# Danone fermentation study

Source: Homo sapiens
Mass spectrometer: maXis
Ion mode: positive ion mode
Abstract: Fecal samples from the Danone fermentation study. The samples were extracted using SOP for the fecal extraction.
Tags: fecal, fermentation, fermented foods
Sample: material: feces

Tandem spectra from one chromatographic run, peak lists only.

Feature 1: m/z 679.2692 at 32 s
strong (>30%): 337.1044 365.1347
medium (5-30%): 366.1411
weak (<5%): 337.0540 338.1126

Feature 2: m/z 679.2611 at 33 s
strong (>30%): 337.1055 365.1359
medium (5-30%): 338.1051 366.1421
weak (<5%): 417.8164

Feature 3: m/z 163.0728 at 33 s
strong (>30%): 105.0310 163.0747
medium (5-30%): 77.0280 136.9497 140.0279 143.1799
weak (<5%): 95.0828 131.9597

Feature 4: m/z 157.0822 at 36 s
strong (>30%): 125.0017 157.0836
medium (5-30%): 76.0359 106.9886 126.0381 130.0218 132.9702 133.9821 138.0539 139.0391

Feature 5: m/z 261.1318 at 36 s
strong (>30%): 111.0815 118.1509 138.9852 167.0451 191.0512 199.0261 203.0619 204.9989 244.1500 251.0468

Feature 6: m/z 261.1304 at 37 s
strong (>30%): 261.1306
medium (5-30%): 105.0334 113.1028 122.0559 132.9002 169.0181 184.0939 233.0424 237.9737 251.0694

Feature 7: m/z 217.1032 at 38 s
strong (>30%): 105.0325 217.1028
medium (5-30%): 160.9910 178.9991 195.0638 197.0133 204.0553 207.0596 215.0192
weak (<5%): 191.0398

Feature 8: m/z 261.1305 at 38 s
strong (>30%): 261.1277
medium (5-30%): 100.0211 105.0308 165.0638 177.9952 197.1271 201.0790 203.0540 214.8968 231.0350

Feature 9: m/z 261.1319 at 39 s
strong (>30%): 261.1297
medium (5-30%): 158.1824 167.0345 173.1346 216.0878 219.0479
weak (<5%): 132.1031 160.9923 214.0751 226.0989

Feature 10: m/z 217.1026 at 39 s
strong (>30%): 105.0316 215.0255 217.1039
medium (5-30%): 95.0511 138.9307 169.0540 183.1003 194.0396 195.0467 197.0160

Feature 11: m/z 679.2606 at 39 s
strong (>30%): 337.1039 365.1344
medium (5-30%): 338.1049 366.1371

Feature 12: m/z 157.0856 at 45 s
strong (>30%): 157.0819
medium (5-30%): 111.0779 113.0151 113.9646 116.9781 124.0458 125.0025 139.9626 142.0473 155.0434

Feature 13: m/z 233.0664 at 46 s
strong (>30%): 105.0336 179.0023 184.0020 209.0725 215.0226
medium (5-30%): 95.0464 158.0125 197.0807 211.1270 214.1076

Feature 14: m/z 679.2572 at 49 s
strong (>30%): 337.1062 365.1358 366.1390
medium (5-30%): 338.1088
weak (<5%): 163.0679 247.0215 438.9162

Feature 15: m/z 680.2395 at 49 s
strong (>30%): 337.1038 365.1362
medium (5-30%): 338.1042 366.1407
weak (<5%): 367.1427 528.4517

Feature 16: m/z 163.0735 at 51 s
strong (>30%): 105.0339 163.0739
medium (5-30%): 77.0339 81.0659 116.9497 122.0212 130.0326 148.0393

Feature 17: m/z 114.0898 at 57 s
strong (>30%): 90.9462 114.0899
medium (5-30%): 87.0415

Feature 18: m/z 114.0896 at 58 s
strong (>30%): 114.0893
medium (5-30%): 90.9462
weak (<5%): 79.0349 96.0813 100.9412 108.9570

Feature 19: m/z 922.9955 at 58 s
strong (>30%): 453.9499 677.9807 789.9891
medium (5-30%): 247.9341 319.9306 321.9273 545.9531 565.9568 657.9705 790.9921

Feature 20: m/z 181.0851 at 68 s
strong (>30%): 181.0826
medium (5-30%): 93.0331 105.0340 121.0310 129.9705 131.9722 141.9591 158.0637 159.0748 159.9624

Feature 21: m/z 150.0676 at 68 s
strong (>30%): 105.0318 132.0065
medium (5-30%): 95.0449 105.0679 106.0351 121.0761 126.0414

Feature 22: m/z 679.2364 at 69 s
strong (>30%): 337.1056 365.1360 366.1389
medium (5-30%): 338.1048
weak (<5%): 285.0631 365.0830

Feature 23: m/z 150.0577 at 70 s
strong (>30%): 105.0321 106.0348
medium (5-30%): 116.9707 122.0226 130.0166 132.0051
weak (<5%): 92.9383

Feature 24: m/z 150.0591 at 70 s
strong (>30%): 105.0326
medium (5-30%): 77.0360 84.9575 95.0446 99.0071 106.0351 118.0441 123.0218 125.0197 126.0243

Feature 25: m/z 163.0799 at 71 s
strong (>30%): 105.0312 163.0761
medium (5-30%): 102.9670 121.0633 139.0554 145.0634 151.0186

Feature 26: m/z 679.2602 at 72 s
strong (>30%): 337.1024 365.1367
medium (5-30%): 338.1108 366.1385
weak (<5%): 337.0595 366.0878

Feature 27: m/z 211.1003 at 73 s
strong (>30%): 105.0306 149.0598
medium (5-30%): 84.9581 88.8801 106.0415 150.0628 158.1095 175.9711 207.0598 211.1001

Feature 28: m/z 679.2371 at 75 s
strong (>30%): 337.1062 365.1343
medium (5-30%): 338.1122 366.1390 367.1423

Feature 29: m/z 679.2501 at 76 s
strong (>30%): 337.1023 365.1359
medium (5-30%): 338.1047 366.1358
weak (<5%): 367.1299

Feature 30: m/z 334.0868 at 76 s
strong (>30%): 149.0582
medium (5-30%): 95.0474 105.0305 150.0635 151.0618 167.0720
weak (<5%): 227.2059 245.0634 247.1457 289.0249
